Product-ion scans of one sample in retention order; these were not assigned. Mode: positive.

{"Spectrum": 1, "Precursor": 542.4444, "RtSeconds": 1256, "mz_values": [114.0563, 142.0515, 160.0623, 161.0658, 524.4365, 542.4479], "intensity_values": [10.2, 10.7, 100.0, 7.6, 3.3, 20.8]}

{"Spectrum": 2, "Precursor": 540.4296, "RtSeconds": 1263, "mz_values": [114.0558, 133.0870, 142.0513, 160.0622, 161.0654, 540.4304], "intensity_values": [9.1, 3.1, 12.0, 100.0, 5.1, 10.1]}

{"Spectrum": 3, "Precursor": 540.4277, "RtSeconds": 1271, "mz_values": [114.0556, 117.0920, 133.0874, 142.0517, 160.0623, 161.0656, 524.4401, 540.4316], "intensity_values": [7.2, 4.4, 6.2, 11.5, 100.0, 3.9, 3.0, 8.6]}

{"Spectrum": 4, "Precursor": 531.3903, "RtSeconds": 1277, "mz_values": [102.0670, 117.0933, 124.0821, 133.0880, 136.0653, 146.0957, 155.1022, 166.0933, 175.1347, 177.1161, 191.1066, 199.1262, 313.2815, 529.3109, 529.3632, 531.3928], "intensity_values": [1.1, 3.2, 2.6, 4.4, 1.2, 1.0, 1.6, 1.7, 3.0, 2.4, 1.0, 1.5, 1.0, 2.4, 1.6, 100.0]}

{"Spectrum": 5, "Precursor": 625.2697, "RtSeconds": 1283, "mz_values": [102.0687, 117.0924, 124.0822, 133.0875, 144.0780, 146.0952, 155.1018, 166.0927, 175.1337, 177.1140, 188.1051, 199.1272, 221.1420, 229.1453, 233.1771, 311.2604, 547.2392, 548.2454, 557.2212, 575.2363, 589.2489, 607.2610, 608.2654, 609.2666, 623.2582, 625.2722], "intensity_values": [1.5, 4.0, 1.8, 4.8, 1.0, 1.1, 1.5, 0.8, 1.6, 2.7, 0.9, 1.0, 0.8, 0.6, 0.8, 1.2, 2.8, 1.5, 0.6, 1.4, 0.8, 20.5, 7.9, 1.2, 0.9, 100.0]}

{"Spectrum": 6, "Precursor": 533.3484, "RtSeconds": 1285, "mz_values": [102.0690, 115.0749, 117.0921, 124.0832, 133.0880, 144.0781, 155.0973, 175.1390, 177.1134, 531.3593, 531.3918, 533.3507], "intensity_values": [6.1, 3.9, 18.6, 7.2, 15.7, 4.0, 3.5, 5.0, 7.4, 61.4, 100.0, 63.1]}

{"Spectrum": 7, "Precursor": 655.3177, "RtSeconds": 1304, "mz_values": [102.0685, 115.0767, 117.0920, 124.0823, 130.0520, 132.1040, 133.0872, 142.0509, 144.0786, 144.1034, 146.0955, 155.1000, 166.0913, 168.1100, 175.1347, 177.1142, 188.1053, 199.1264, 210.1178, 221.1409, 233.1781, 244.1214, 261.1455, 273.1467, 274.1494, 506.4248, 507.4298, 655.3191], "intensity_values": [5.2, 2.7, 13.5, 5.9, 3.6, 5.2, 15.7, 2.1, 3.8, 10.6, 4.0, 7.4, 5.1, 1.4, 6.5, 10.1, 3.2, 2.2, 2.3, 3.1, 2.2, 1.9, 2.4, 41.6, 4.6, 15.1, 3.8, 100.0]}

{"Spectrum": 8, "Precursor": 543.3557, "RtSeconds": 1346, "mz_values": [114.0552, 117.0917, 124.0818, 133.0876, 142.0515, 160.0620, 161.0658, 175.1346, 177.1155, 506.4258, 543.3563], "intensity_values": [2.2, 4.0, 0.8, 3.3, 3.1, 22.6, 1.6, 1.3, 1.0, 0.8, 100.0]}

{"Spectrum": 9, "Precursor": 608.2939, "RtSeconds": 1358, "mz_values": [117.0924, 124.0826, 133.0877, 177.1147, 548.2726, 549.2779, 550.2858, 608.2922], "intensity_values": [2.2, 1.6, 1.9, 1.7, 1.7, 26.4, 8.6, 100.0]}

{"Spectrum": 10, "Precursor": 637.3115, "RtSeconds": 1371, "mz_values": [117.0914, 177.1158, 393.0884, 525.1881, 526.1832, 581.2454, 582.2525, 583.2575, 637.3126], "intensity_values": [4.3, 7.8, 6.5, 12.5, 4.5, 100.0, 32.6, 5.4, 91.4]}

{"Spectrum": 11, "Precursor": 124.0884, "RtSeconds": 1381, "mz_values": [108.0756, 122.0964, 124.0883], "intensity_values": [4.1, 24.8, 100.0]}

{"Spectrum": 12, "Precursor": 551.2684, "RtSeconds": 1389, "mz_values": [117.0918, 133.0913, 551.2678], "intensity_values": [4.3, 4.5, 100.0]}

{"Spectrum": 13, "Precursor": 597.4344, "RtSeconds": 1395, "mz_values": [102.0671, 117.0914, 133.0880, 175.1335, 597.4356], "intensity_values": [5.6, 10.4, 8.3, 7.2, 100.0]}

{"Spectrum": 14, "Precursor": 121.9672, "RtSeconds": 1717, "mz_values": [106.0662, 107.0735, 120.0799], "intensity_values": [79.2, 100.0, 29.3]}

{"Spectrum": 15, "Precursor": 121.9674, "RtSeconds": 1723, "mz_values": [106.0666, 107.0736, 108.0745, 120.0821], "intensity_values": [100.0, 79.6, 14.9, 41.0]}

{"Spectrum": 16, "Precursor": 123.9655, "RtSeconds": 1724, "mz_values": [106.0659, 107.0736, 121.0896, 122.0978], "intensity_values": [10.4, 9.9, 13.4, 100.0]}

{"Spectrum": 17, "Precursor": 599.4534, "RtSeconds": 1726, "mz_values": [598.0935, 598.4279, 598.7592, 599.4551], "intensity_values": [5.2, 8.4, 10.4, 100.0]}

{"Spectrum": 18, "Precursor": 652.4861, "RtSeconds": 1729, "mz_values": [651.4505, 651.7997, 652.0374, 652.1217, 652.2236, 652.4865, 652.8096], "intensity_values": [4.2, 4.2, 2.7, 2.4, 2.9, 100.0, 1.6]}

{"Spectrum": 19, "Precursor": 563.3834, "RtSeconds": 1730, "mz_values": [561.3616, 563.3821], "intensity_values": [15.9, 100.0]}

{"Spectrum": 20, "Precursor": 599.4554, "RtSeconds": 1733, "mz_values": [598.0948, 598.4290, 598.7631, 598.9979, 599.0974, 599.2025, 599.4561, 599.6060, 599.7684], "intensity_values": [35.3, 37.3, 23.7, 0.6, 7.8, 0.9, 100.0, 0.6, 0.7]}

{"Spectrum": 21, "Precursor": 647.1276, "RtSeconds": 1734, "mz_values": [634.2192, 634.4237, 644.6888, 644.9376, 645.0921, 645.1924, 645.2569, 645.4404, 647.1277], "intensity_values": [0.6, 0.6, 1.8, 4.0, 1.5, 2.6, 1.0, 2.4, 100.0]}

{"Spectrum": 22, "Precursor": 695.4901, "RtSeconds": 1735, "mz_values": [660.6410, 660.8387, 661.0397, 661.2479, 680.9659, 681.0524, 681.2250, 681.4587, 681.6553, 681.7177, 681.8602, 683.6185, 683.7844, 683.8608, 683.9498, 684.0573, 684.2633, 684.4580, 693.0613, 693.2646, 693.4634, 693.6230, 693.6613, 693.7329, 693.7849, 693.8722, 693.9543, 695.4893], "intensity_values": [1.0, 0.8, 1.0, 0.9, 2.3, 1.2, 2.7, 3.4, 1.3, 1.0, 0.8, 1.2, 1.2, 1.4, 1.4, 1.5, 1.4, 1.2, 1.8, 3.8, 6.5, 2.2, 2.7, 1.1, 2.3, 2.5, 1.3, 100.0]}

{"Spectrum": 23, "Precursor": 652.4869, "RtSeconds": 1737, "mz_values": [611.4196, 611.6729, 632.1194, 632.4499, 632.7874, 633.4337, 633.6841, 633.9314, 634.1816, 634.4364, 636.9405, 637.0188, 637.1922, 637.2227, 637.4309, 637.6275, 637.6902, 637.8265, 639.9180, 640.0848, 640.2460, 650.2717, 650.7994, 650.9363, 652.4867], "intensity_values": [0.8, 0.8, 2.3, 1.4, 0.8, 1.9, 3.3, 3.7, 1.9, 1.2, 1.3, 1.4, 2.8, 2.9, 4.2, 1.7, 1.0, 1.1, 0.9, 0.8, 0.9, 0.9, 1.0, 0.8, 100.0]}

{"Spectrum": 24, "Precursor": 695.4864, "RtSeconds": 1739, "mz_values": [660.8414, 669.6443, 674.1072, 680.9650, 681.0535, 681.2167, 681.2501, 681.4617, 681.6559, 681.7166, 681.8564, 683.4482, 683.6186, 683.7854, 683.8573, 683.9513, 684.0572, 684.1150, 684.2637, 684.4551, 693.0636, 693.2663, 693.4648, 693.6635, 693.7890, 693.8704, 693.9590, 695.4894], "intensity_values": [1.1, 1.2, 1.1, 5.1, 3.5, 6.1, 6.9, 8.4, 3.3, 2.2, 1.7, 1.3, 2.4, 2.6, 3.4, 2.2, 4.4, 2.2, 4.7, 2.4, 2.5, 5.4, 6.2, 3.0, 2.0, 2.1, 1.4, 100.0]}

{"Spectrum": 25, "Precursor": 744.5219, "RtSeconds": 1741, "mz_values": [710.4848, 716.2750, 716.4757, 716.6759, 716.8772, 719.2766, 719.4791, 728.4946, 728.7466, 728.9971, 729.2492, 729.4980, 729.7525, 730.6871, 730.8870, 731.0883, 731.2877, 731.4893, 731.6841, 733.8913, 734.0905, 734.2906, 742.3038, 742.4967, 742.6941, 742.8948, 743.0065, 744.5254], "intensity_values": [2.3, 2.1, 4.2, 4.3, 3.1, 1.9, 2.2, 18.2, 27.2, 20.0, 12.7, 5.2, 2.0, 5.9, 11.9, 12.9, 9.2, 5.7, 2.9, 2.2, 2.5, 2.0, 2.4, 8.9, 10.8, 13.9, 23.0, 100.0]}

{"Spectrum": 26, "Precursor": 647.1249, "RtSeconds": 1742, "mz_values": [611.6733, 631.6214, 631.8248, 632.0217, 633.4399, 633.6853, 634.2247, 634.4259, 634.6243, 634.8246, 634.9152, 635.0258, 635.0836, 635.2457, 635.4213, 637.0856, 637.2528, 637.4218, 637.5854, 637.7606, 644.6870, 644.7587, 644.9366, 645.0883, 645.1943, 645.2584, 645.4425, 647.1277], "intensity_values": [0.8, 1.0, 1.5, 1.2, 1.0, 1.2, 3.6, 7.0, 6.0, 2.9, 1.4, 2.0, 1.4, 1.3, 1.6, 0.8, 1.9, 2.6, 1.7, 0.8, 1.5, 1.5, 6.1, 1.8, 3.5, 2.0, 3.1, 100.0]}

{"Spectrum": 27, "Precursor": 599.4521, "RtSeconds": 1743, "mz_values": [158.9648, 226.9535, 578.7473, 579.0798, 579.4160, 586.3884, 587.3942, 587.5936, 587.7988, 587.9949, 597.4167, 597.6569, 597.7522, 597.9138, 599.4550], "intensity_values": [1.0, 4.8, 2.6, 2.2, 0.7, 0.6, 0.9, 1.7, 1.4, 1.1, 1.2, 0.6, 0.7, 0.6, 100.0]}

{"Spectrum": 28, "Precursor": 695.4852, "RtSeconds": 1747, "mz_values": [117.0929, 133.0878, 166.0923, 177.1137, 621.4265, 679.4680, 680.9655, 681.0563, 681.2177, 681.2521, 681.4614, 681.6559, 681.7176, 681.8536, 683.6212, 683.7829, 683.8558, 684.0609, 684.2627, 684.4578, 693.0657, 693.2626, 693.4642, 693.6594, 693.7875, 693.8654, 693.9598, 695.4902], "intensity_values": [2.3, 5.1, 2.0, 4.1, 2.0, 3.5, 4.7, 2.5, 5.6, 5.8, 8.7, 3.7, 1.8, 2.3, 2.1, 2.7, 2.8, 4.1, 3.9, 2.7, 2.6, 5.5, 7.4, 4.0, 3.1, 2.6, 1.9, 100.0]}

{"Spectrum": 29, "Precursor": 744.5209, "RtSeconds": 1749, "mz_values": [117.0924, 133.0879, 144.0782, 166.0911, 177.1143, 188.1053, 679.4695, 728.4942, 728.7487, 728.9966, 729.2485, 729.4990, 730.6893, 730.8848, 731.0903, 731.2871, 731.4875, 731.8895, 734.2867, 737.5119, 742.2989, 742.4938, 742.6941, 742.8167, 742.8929, 743.0048, 744.5243], "intensity_values": [4.2, 5.2, 1.9, 3.1, 4.4, 1.8, 2.4, 9.9, 13.0, 10.8, 6.5, 3.7, 2.6, 4.1, 4.4, 4.1, 3.3, 1.7, 1.8, 2.2, 1.8, 6.8, 9.9, 1.9, 14.1, 18.9, 100.0]}

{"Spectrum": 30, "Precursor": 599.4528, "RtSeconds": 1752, "mz_values": [133.0888, 175.1353, 188.1058, 226.9529, 597.4314, 599.4555], "intensity_values": [0.5, 0.5, 0.5, 0.6, 0.5, 100.0]}

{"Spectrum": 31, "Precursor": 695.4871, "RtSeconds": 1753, "mz_values": [111.1174, 117.0916, 133.0872, 144.0779, 166.0914, 177.1140, 188.1056, 621.4231, 679.4672, 680.4733, 680.9662, 681.2219, 681.2565, 681.4622, 681.6547, 684.0564, 684.2589, 693.0623, 693.2609, 693.4650, 693.6561, 693.7839, 693.8658, 693.9470, 695.4895], "intensity_values": [1.8, 2.7, 4.7, 1.8, 2.2, 3.8, 2.6, 2.4, 2.2, 1.4, 2.0, 2.4, 2.3, 4.4, 2.0, 2.8, 1.5, 1.9, 4.5, 6.4, 3.6, 2.1, 2.3, 2.0, 100.0]}

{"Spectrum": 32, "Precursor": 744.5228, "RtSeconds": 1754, "mz_values": [117.0925, 133.0871, 144.0797, 166.0923, 177.1136, 188.1046, 221.1392, 621.4226, 679.4675, 728.4946, 728.7441, 728.9982, 729.2450, 729.4921, 730.6857, 730.8894, 731.0903, 731.2839, 731.4927, 737.5074, 742.3043, 742.4940, 742.6960, 742.8915, 743.0063, 744.5241], "intensity_values": [5.8, 4.6, 3.1, 3.7, 4.4, 3.5, 1.8, 2.1, 2.6, 8.2, 7.0, 7.8, 4.9, 1.7, 2.7, 2.7, 4.2, 2.9, 2.3, 3.5, 2.5, 7.5, 11.1, 11.9, 21.6, 100.0]}

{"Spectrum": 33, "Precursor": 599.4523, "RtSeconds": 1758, "mz_values": [117.0931, 133.0881, 166.0909, 177.1148, 599.4555], "intensity_values": [1.2, 1.3, 0.5, 0.6, 100.0]}

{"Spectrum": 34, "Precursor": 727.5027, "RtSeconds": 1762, "mz_values": [102.0684, 111.1178, 117.0921, 124.0854, 133.0873, 144.0793, 146.0948, 155.1006, 166.0923, 175.1349, 177.1140, 188.1052, 210.1190, 221.1406, 232.1319, 233.1771, 563.3823, 621.4257, 679.4677, 713.2791, 725.2375, 725.2767, 725.4841, 725.6840, 725.7362, 725.8102, 725.8795, 725.9908], "intensity_values": [14.5, 17.6, 62.7, 18.1, 85.2, 33.7, 18.1, 12.2, 47.1, 25.5, 64.8, 36.5, 24.6, 25.2, 16.8, 15.9, 13.3, 13.4, 18.1, 15.7, 19.4, 35.1, 100.0, 48.7, 33.7, 15.3, 51.0, 29.5]}

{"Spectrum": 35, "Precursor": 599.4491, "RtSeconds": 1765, "mz_values": [102.0681, 111.1191, 117.0918, 124.0819, 133.0873, 144.0791, 155.1029, 166.0918, 175.1346, 177.1135, 188.1053, 599.4547], "intensity_values": [1.2, 0.6, 2.3, 1.1, 3.4, 1.0, 0.6, 1.1, 1.2, 1.8, 0.7, 100.0]}

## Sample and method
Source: Nostoc calcicola
MS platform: impact
This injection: fraction: BB4
Study: Fractionation of strain 142 and 5
Accession: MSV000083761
